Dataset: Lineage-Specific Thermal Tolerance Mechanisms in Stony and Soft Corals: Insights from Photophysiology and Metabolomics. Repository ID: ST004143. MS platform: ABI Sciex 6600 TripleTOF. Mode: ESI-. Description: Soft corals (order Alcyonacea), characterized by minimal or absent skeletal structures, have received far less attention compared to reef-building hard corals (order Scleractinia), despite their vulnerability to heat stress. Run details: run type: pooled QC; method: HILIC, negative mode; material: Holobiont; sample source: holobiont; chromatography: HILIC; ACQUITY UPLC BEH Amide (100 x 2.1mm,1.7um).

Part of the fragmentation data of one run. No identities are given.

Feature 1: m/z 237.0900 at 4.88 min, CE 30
61.989 0.04; 79.958 0.16; 114.971 0.09; 132.979 0.06; 134.961 0.06; 158.961 1.00; 176.971 0.12; 193.068 0.12; 237.093 0.14

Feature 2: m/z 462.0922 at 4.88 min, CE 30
61.989 0.01; 96.959 0.01; 241.002 0.08; 279.084 0.05; 298.049 0.01; 361.025 0.01; 444.089 0.02; 462.092 1.00

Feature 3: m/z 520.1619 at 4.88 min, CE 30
128.033 0.14; 180.031 0.34; 226.071 1.00; 265.148 0.37; 266.137 0.15; 266.156 0.59

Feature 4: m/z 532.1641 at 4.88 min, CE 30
61.989 1.00

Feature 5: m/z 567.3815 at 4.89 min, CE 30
242.151 0.05; 253.093 0.01; 523.404 0.01; 567.388 1.00

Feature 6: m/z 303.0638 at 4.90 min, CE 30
59.013 0.40; 61.988 0.07; 97.027 0.17; 100.006 1.00; 108.051 0.18; 138.056 0.41; 159.011 0.33; 184.038 0.24; 257.072 0.42

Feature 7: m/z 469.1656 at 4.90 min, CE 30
134.048 1.00

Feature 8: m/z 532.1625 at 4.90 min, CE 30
61.989 1.00

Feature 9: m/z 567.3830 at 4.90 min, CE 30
116.068 0.01; 242.149 0.05; 567.388 1.00

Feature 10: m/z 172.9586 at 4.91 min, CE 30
76.970 0.14; 136.937 1.00; 154.948 0.30

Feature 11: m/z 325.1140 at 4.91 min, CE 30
42.999 0.08; 59.012 0.15; 59.017 0.07; 61.989 0.20; 83.027 0.23; 94.030 0.19; 109.034 0.22; 113.026 0.05; 127.019 0.29; 138.019 0.25; 152.035 0.19; 167.048 0.42; 298.105 1.00

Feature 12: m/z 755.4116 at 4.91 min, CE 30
667.359 0.09; 711.366 1.00

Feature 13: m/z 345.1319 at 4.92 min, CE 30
116.076 0.77; 130.085 0.33; 169.092 0.28; 187.106 0.29; 197.136 0.30; 239.994 1.00; 240.239 0.33; 240.852 0.45; 241.075 0.33; 241.114 0.33; 242.857 0.45; 244.911 0.84; 245.107 0.34; 315.154 0.38

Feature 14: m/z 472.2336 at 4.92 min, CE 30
398.206 0.74; 398.216 0.49; 408.186 1.00

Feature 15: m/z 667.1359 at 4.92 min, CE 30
667.143 1.00; 667.219 0.01; 667.265 0.01

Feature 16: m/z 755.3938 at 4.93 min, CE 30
667.355 0.13; 711.377 0.11; 755.396 1.00

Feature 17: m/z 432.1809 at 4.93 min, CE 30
116.071 0.05; 241.066 0.10; 241.122 0.31; 378.017 0.34; 388.177 0.73; 396.034 0.09; 432.184 1.00

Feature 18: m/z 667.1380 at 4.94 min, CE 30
667.141 1.00

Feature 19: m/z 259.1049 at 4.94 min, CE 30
59.015 0.66; 96.955 0.42; 196.962 1.00

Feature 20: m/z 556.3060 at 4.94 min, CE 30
158.093 0.10; 556.307 1.00

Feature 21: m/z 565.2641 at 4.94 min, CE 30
502.286 0.20; 521.191 0.27; 521.228 0.14; 521.244 0.79; 521.293 0.62; 547.234 0.07; 547.252 0.21; 565.259 1.00

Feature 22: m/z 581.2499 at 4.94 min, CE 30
269.100 0.11; 579.401 0.13; 581.246 1.00

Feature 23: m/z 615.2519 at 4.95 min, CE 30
570.233 1.00

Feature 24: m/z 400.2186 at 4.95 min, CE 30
87.062 0.19; 88.039 0.77; 116.070 0.36; 130.089 0.23; 140.079 0.18; 158.083 0.24; 158.096 1.00; 159.079 0.43; 214.156 0.42; 258.085 0.48; 285.201 0.57; 329.190 0.27; 355.915 0.37; 356.239 0.54

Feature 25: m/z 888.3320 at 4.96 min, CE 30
568.287 0.04; 612.306 0.03; 800.343 0.03; 844.347 0.03; 888.337 1.00

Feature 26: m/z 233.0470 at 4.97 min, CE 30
59.013 0.18; 101.008 0.18; 131.022 0.07; 136.939 0.21; 141.037 0.35; 146.936 0.36; 154.952 1.00; 171.061 0.08

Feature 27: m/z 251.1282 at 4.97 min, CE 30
61.989 1.00

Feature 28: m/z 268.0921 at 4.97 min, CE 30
81.049 0.77; 108.052 0.59; 136.086 1.00; 136.091 1.00

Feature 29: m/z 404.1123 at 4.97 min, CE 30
61.985 1.00; 119.037 0.23; 142.052 0.76

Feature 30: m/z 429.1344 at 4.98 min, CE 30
61.989 1.00
